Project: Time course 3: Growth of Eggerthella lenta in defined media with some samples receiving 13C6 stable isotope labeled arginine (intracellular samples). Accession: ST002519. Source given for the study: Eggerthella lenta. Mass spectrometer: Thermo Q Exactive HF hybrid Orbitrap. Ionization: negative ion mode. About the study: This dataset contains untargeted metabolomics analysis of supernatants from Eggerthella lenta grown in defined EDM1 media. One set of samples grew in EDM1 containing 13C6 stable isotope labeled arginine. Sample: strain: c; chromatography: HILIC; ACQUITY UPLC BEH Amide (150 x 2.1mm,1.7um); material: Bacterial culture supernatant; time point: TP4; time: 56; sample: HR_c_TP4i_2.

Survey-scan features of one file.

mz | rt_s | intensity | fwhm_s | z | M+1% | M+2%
214.9352 | 427 | 2.3e4 | 6 | - | - | -
189.9317 | 427 | 2.2e4 | 36 | - | - | -
315.9384 | 427 | 2.0e4 | 6 | - | - | -
101.9147 | 427 | 1.6e4 | 6 | - | - | -
101.9378 | 427 | 1.6e4 | 4 | - | - | -
189.8890 | 427 | 1.4e4 | 5 | - | - | -
213.0100 | 427 | 1.9e5 | 3 | - | - | -
230.0128 | 427 | 1.7e5 | 3 | - | - | -
129.9363 | 427 | 1.7e5 | 25 | - | - | -
186.0228 | 427 | 9.3e4 | 4 | - | - | -
236.9530 | 427 | 4.3e4 | 12 | - | - | -
275.0100 | 427 | 4.2e4 | 4 | - | - | -
188.9419 | 427 | 3.1e4 | 4 | - | - | -
317.0212 | 427 | 2.3e4 | 3 | - | - | -
235.0726 | 427 | 2.2e4 | 4 | - | - | -
219.9502 | 427 | 2.1e4 | 6 | - | - | -
308.9981 | 427 | 1.9e4 | 3 | - | - | -
280.0137 | 427 | 1.8e4 | 9 | - | - | -
255.9271 | 427 | 1.6e4 | 10 | - | - | -
186.8882 | 427 | 1.3e4 | 5 | - | - | -
100.9519 | 428 | 2.0e5 | 5 | 1 | 12 | -
276.0178 | 428 | 1.7e5 | 5 | 1 | 6 | 33
144.9561 | 428 | 1.4e5 | 3 | - | - | -
232.9315 | 428 | 1.3e5 | 6 | 1 | 20 | -
100.9297 | 428 | 7.6e4 | 8 | - | - | -
229.9374 | 428 | 7.5e4 | 5 | - | - | -
105.9894 | 428 | 6.9e4 | 13 | - | - | -
144.9165 | 428 | 4.9e4 | 8 | - | - | -
91.0194 | 428 | 4.9e4 | 13 | - | - | -
363.1077 | 428 | 4.6e4 | 3 | - | - | -
233.9304 | 428 | 4.5e4 | 7 | - | - | -
272.8205 | 428 | 4.2e4 | 17 | - | - | -
83.9308 | 428 | 3.6e4 | 8 | - | - | -
190.8885 | 428 | 3.5e4 | 6 | - | - | -
321.0154 | 428 | 3.1e4 | 4 | - | - | -
186.9341 | 428 | 2.8e4 | 3 | - | - | -
144.9323 | 428 | 2.5e4 | 4 | - | - | -
265.9890 | 428 | 2.2e4 | 3 | - | - | -
168.9811 | 428 | 2.1e4 | 8 | - | - | -
447.0691 | 428 | 2.0e4 | 3 | - | - | -
174.9298 | 428 | 1.8e4 | 6 | - | - | -
158.9390 | 428 | 1.7e4 | 20 | - | - | -
212.0690 | 428 | 1.6e4 | 11 | - | - | -
137.0244 | 428 | 1.5e4 | 22 | - | - | -
91.0001 | 428 | 1.4e4 | 5 | - | - | -
281.9501 | 428 | 1.4e4 | 20 | - | - | -
365.1027 | 428 | 1.4e4 | 3 | - | - | -
202.9291 | 429 | 5.8e4 | 25 | - | - | -
84.9387 | 429 | 2.1e4 | 26 | - | - | -
207.0513 | 429 | 1.4e4 | 11 | - | - | -
144.9541 | 429 | 1.1e5 | 10 | 1 | 13 | -
144.8897 | 429 | 8.5e4 | 15 | - | - | -
225.8976 | 429 | 2.3e4 | 29 | - | - | -
101.9522 | 429 | 2.0e4 | 6 | - | - | -
175.9303 | 429 | 1.9e4 | 12 | - | - | -
206.9060 | 429 | 1.5e4 | 26 | - | - | -
144.0455 | 429 | 1.5e4 | 10 | - | - | -
173.9688 | 429 | 1.5e4 | 15 | - | - | -
196.8948 | 432 | 2.4e4 | 29 | - | - | -
317.8307 | 432 | 2.3e4 | 4 | - | - | -
164.8976 | 432 | 1.8e4 | 12 | - | - | -
342.8775 | 432 | 1.6e4 | 15 | - | - | -
300.8157 | 432 | 1.4e4 | 10 | - | - | -
328.8105 | 432 | 1.5e5 | 10 | 1 | 25 | -
165.8945 | 432 | 6.4e4 | 10 | - | - | -
100.9262 | 432 | 6.1e4 | 14 | - | - | -
91.0203 | 432 | 3.8e4 | 19 | - | - | -
315.8337 | 432 | 2.7e4 | 10 | - | - | -
121.9047 | 432 | 2.4e4 | 14 | - | - | -
95.9762 | 432 | 2.2e4 | 44 | - | - | -
117.9251 | 433 | 9.6e4 | 40 | - | - | -
132.9235 | 433 | 9.6e4 | 31 | - | - | -
144.9298 | 433 | 6.2e4 | 26 | - | - | -
325.8626 | 433 | 3.5e4 | 10 | - | - | -
259.8165 | 433 | 3.1e4 | 9 | - | - | -
221.8427 | 433 | 2.5e4 | 9 | - | - | -
326.8161 | 433 | 2.4e4 | 6 | - | - | -
386.8417 | 433 | 1.9e4 | 29 | - | - | -
140.9861 | 433 | 1.5e4 | 25 | - | - | -
160.8421 | 433 | 1.5e4 | 8 | - | - | -
276.8900 | 433 | 1.3e4 | 5 | - | - | -
194.9007 | 433 | 1.3e4 | 4 | - | - | -
146.9386 | 434 | 1.9e5 | 36 | - | - | -
163.8975 | 434 | 1.8e5 | 10 | - | - | -
130.0510 | 434 | 1.8e5 | 30 | - | - | -
192.9289 | 434 | 1.1e5 | 12 | - | - | -
132.8679 | 434 | 9.3e4 | 8 | - | - | -
215.8769 | 434 | 9.1e4 | 27 | - | - | -
132.9002 | 434 | 8.2e4 | 30 | - | - | -
255.8224 | 434 | 8.0e4 | 10 | - | - | -
257.8194 | 434 | 7.5e4 | 10 | - | - | -
119.9076 | 434 | 7.3e4 | 14 | - | - | -
102.9379 | 434 | 7.2e4 | 27 | - | - | -
180.8998 | 434 | 6.3e4 | 16 | - | - | -
160.9355 | 434 | 5.9e4 | 30 | - | - | -
265.8512 | 434 | 5.2e4 | 11 | - | - | -
194.9243 | 434 | 4.8e4 | 10 | - | - | -
129.0194 | 434 | 4.6e4 | 64 | - | - | -
146.0459 | 434 | 4.1e4 | 43 | - | - | -
112.9992 | 434 | 4.0e4 | 45 | - | - | -
267.8482 | 434 | 3.8e4 | 11 | - | - | -
229.8744 | 434 | 3.8e4 | 25 | - | - | -
219.8456 | 434 | 3.5e4 | 10 | - | - | -
90.9337 | 434 | 3.2e4 | 10 | - | - | -
224.9087 | 434 | 3.2e4 | 26 | - | - | -
192.9002 | 434 | 2.5e4 | 15 | - | - | -
182.8967 | 434 | 2.0e4 | 13 | - | - | -
214.8595 | 434 | 1.9e4 | 15 | - | - | -
147.9273 | 434 | 1.9e4 | 17 | - | - | -
138.8900 | 434 | 1.8e4 | 11 | - | - | -
148.9391 | 434 | 1.7e4 | 13 | - | - | -
209.9192 | 434 | 1.6e4 | 8 | - | - | -
84.0091 | 434 | 1.5e4 | 17 | - | - | -
215.8686 | 434 | 1.5e4 | 16 | - | - | -
158.0458 | 434 | 1.5e4 | 12 | - | - | -
196.8772 | 434 | 1.4e4 | 8 | - | - | -
268.8774 | 434 | 1.4e4 | 13 | - | - | -
100.9528 | 434 | 1.5e5 | 13 | - | - | -
115.8967 | 434 | 1.3e5 | 2 | 1 | 15 | -
155.8657 | 434 | 8.3e4 | 9 | - | - | -
137.8919 | 434 | 5.9e4 | 30 | - | - | -
207.9187 | 434 | 3.2e4 | 8 | - | - | -
363.9440 | 434 | 1.9e4 | 8 | - | - | -
242.8543 | 434 | 1.8e4 | 7 | - | - | -
170.8710 | 434 | 1.6e4 | 18 | - | - | -
243.8994 | 434 | 1.6e4 | 6 | - | - | -
211.8855 | 434 | 1.4e4 | 26 | - | - | -
200.8512 | 434 | 1.3e4 | 23 | - | - | -
100.9262 | 435 | 5.1e4 | 29 | - | - | -
100.9401 | 435 | 2.5e4 | 4 | - | - | -
144.9312 | 436 | 5.7e4 | 11 | - | - | -
144.9343 | 436 | 2.0e4 | 15 | - | - | -
153.8686 | 437 | 1.1e5 | 10 | - | - | -
115.9255 | 437 | 8.5e4 | 23 | - | - | -
218.8537 | 437 | 2.0e4 | 8 | - | - | -
202.8578 | 437 | 1.9e4 | 13 | - | - | -
144.9432 | 437 | 1.6e4 | 25 | - | - | -
61.9976 | 437 | 1.6e4 | 15 | - | - | -
172.8680 | 437 | 1.4e4 | 3 | - | - | -
216.8539 | 437 | 1.5e5 | 22 | - | - | -
161.9137 | 437 | 1.1e5 | 11 | - | - | -
146.9274 | 437 | 1.0e5 | 26 | - | - | -
244.8489 | 437 | 1.0e5 | 11 | - | - | -
134.8652 | 437 | 7.3e4 | 8 | - | - | -
115.9160 | 437 | 7.3e4 | 12 | - | - | -
169.8340 | 437 | 7.0e4 | 7 | - | - | -
167.8368 | 437 | 6.8e4 | 6 | - | - | -
201.8592 | 437 | 6.3e4 | 10 | - | - | -
294.8311 | 437 | 6.2e4 | 24 | 1 | 34 | -
212.9110 | 437 | 4.1e4 | 25 | - | - | -
245.8490 | 437 | 3.5e4 | 6 | - | - | -
118.9327 | 437 | 3.4e4 | 18 | - | - | -
171.8315 | 437 | 3.3e4 | 6 | - | - | -
236.8173 | 437 | 3.1e4 | 6 | - | - | -
194.8559 | 437 | 2.5e4 | 8 | - | - | -
145.9307 | 437 | 2.5e4 | 32 | - | - | -
188.9333 | 437 | 2.5e4 | 15 | - | - | -
338.8595 | 437 | 2.3e4 | 9 | - | - | -
136.9098 | 437 | 2.2e4 | 10 | - | - | -
134.9231 | 437 | 2.2e4 | 27 | - | - | -
336.8915 | 437 | 2.1e4 | 25 | - | - | -
334.8920 | 437 | 2.0e4 | 8 | - | - | -
330.8087 | 437 | 1.8e4 | 9 | - | - | -
116.2730 | 437 | 1.7e4 | 15 | - | - | -
257.8566 | 437 | 1.7e4 | 7 | - | - | -
419.8530 | 437 | 1.6e4 | 16 | - | - | -
115.5700 | 437 | 1.6e4 | 25 | - | - | -
174.8640 | 437 | 1.5e4 | 9 | - | - | -
284.8413 | 437 | 1.4e4 | 7 | - | - | -
104.9539 | 437 | 1.4e4 | 8 | - | - | -
101.2197 | 437 | 1.3e4 | 8 | - | - | -
312.8365 | 438 | 1.5e5 | 8 | 1 | 23 | 9
199.8512 | 438 | 6.2e4 | 20 | - | - | -
234.8200 | 438 | 5.6e4 | 8 | - | - | -
217.8541 | 438 | 4.4e4 | 9 | - | - | -
102.9488 | 438 | 4.0e4 | 13 | - | - | -
142.9818 | 438 | 2.7e4 | 12 | - | - | -
335.9124 | 438 | 2.5e4 | 8 | - | - | -
310.8420 | 438 | 2.1e4 | 22 | - | - | -
114.0197 | 438 | 2.0e4 | 18 | - | - | -
128.0626 | 438 | 1.9e4 | 15 | - | - | -
145.9563 | 438 | 1.9e4 | 8 | - | - | -
101.9355 | 438 | 1.9e4 | 6 | - | - | -
101.9242 | 438 | 1.8e4 | 27 | - | - | -
162.9138 | 438 | 1.6e4 | 22 | - | - | -
328.9042 | 438 | 1.3e4 | 5 | - | - | -
198.8646 | 439 | 2.9e4 | 21 | - | - | -
148.9188 | 439 | 2.8e4 | 20 | - | - | -
128.0089 | 439 | 2.1e4 | 22 | - | - | -
261.8512 | 439 | 1.7e4 | 23 | - | - | -
115.9247 | 439 | 1.7e5 | 10 | - | - | -
115.9269 | 439 | 7.3e4 | 8 | - | - | -
214.8799 | 440 | 4.0e4 | 28 | - | - | -
97.9314 | 440 | 3.0e4 | 30 | - | - | -
83.9308 | 440 | 2.9e4 | 20 | - | - | -
156.0130 | 440 | 1.9e4 | 6 | - | - | -
135.9025 | 440 | 1.4e4 | 24 | - | - | -
293.9744 | 441 | 1.0e5 | 4 | - | - | -
232.9315 | 441 | 9.7e4 | 4 | - | - | -
230.9665 | 441 | 8.7e4 | 3 | - | - | -
